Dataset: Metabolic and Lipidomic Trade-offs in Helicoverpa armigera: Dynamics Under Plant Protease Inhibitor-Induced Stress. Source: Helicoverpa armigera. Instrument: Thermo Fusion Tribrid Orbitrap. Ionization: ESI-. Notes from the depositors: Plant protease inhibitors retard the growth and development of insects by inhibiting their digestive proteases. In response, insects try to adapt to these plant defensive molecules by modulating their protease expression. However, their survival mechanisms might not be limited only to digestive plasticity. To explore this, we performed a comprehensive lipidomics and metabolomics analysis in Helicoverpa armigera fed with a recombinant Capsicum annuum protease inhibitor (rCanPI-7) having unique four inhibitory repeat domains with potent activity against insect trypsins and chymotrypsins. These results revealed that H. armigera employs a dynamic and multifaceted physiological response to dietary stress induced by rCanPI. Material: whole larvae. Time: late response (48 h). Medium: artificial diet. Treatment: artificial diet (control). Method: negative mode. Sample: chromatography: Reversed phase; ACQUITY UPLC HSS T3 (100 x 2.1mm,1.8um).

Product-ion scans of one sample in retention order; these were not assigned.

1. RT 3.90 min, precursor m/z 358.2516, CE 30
# MAJOR (25-100%)
102.2655 114.9569 124.2334 133.6756 167.3573 173.4909 195.6134 218.6358 219.8518 287.7198

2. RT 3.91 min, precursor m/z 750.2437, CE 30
# MINOR (0-25%)
103.9744 112.9852 146.8180 157.0689 333.9803 585.6981
# MAJOR (25-100%)
281.2484 478.2943

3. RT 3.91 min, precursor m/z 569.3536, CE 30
# MINOR (0-25%)
85.0282 187.8763 483.8581 509.3333
# MAJOR (25-100%)
281.2488 282.2520 283.2560 284.2573

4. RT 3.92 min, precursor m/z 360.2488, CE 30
# MINOR (0-25%)
86.9655 239.2118 269.0606
# MAJOR (25-100%)
148.8285 286.0569

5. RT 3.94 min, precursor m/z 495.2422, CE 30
# MINOR (0-25%)
169.0801 225.7499 291.8971 335.8645
# MAJOR (25-100%)
279.2329 495.2422

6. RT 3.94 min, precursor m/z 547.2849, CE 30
# MINOR (0-25%)
79.9101 164.0714 179.0257 196.0373 296.9930 406.7872 411.3095 479.2965
# MAJOR (25-100%)
281.2485 282.2519

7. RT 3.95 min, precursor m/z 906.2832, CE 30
# MINOR (0-25%)
148.8245 148.8488 148.8545 148.8604 180.9726 248.9597 475.4156 730.7714 776.6713
# MAJOR (25-100%)
112.9854 148.8189 148.8303 148.8375 148.8429

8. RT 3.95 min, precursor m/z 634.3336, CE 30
# MINOR (0-25%)
281.2479
# MAJOR (25-100%)
112.9854

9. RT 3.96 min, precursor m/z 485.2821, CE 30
# MINOR (0-25%)
112.9855 119.8509 119.9804 269.7800 301.7387 307.8900 323.2666
# MAJOR (25-100%)
485.2824

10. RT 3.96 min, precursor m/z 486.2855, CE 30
# MINOR (0-25%)
82.9901 113.0284 125.9525 328.3539 344.9218 350.2700 401.7044 402.4663
# MAJOR (25-100%)
486.2857

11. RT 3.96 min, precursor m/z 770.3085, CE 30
# MINOR (0-25%)
81.0966 134.9794 137.0979 140.9902 153.0552 160.0397 180.9727 273.9258 396.1553 408.4931 533.6954 620.1295 634.9302
# MAJOR (25-100%)
112.9854

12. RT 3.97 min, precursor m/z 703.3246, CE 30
# MINOR (0-25%)
92.0270 113.9884 309.3298 333.7105 406.8312 528.2844
# MAJOR (25-100%)
112.9853
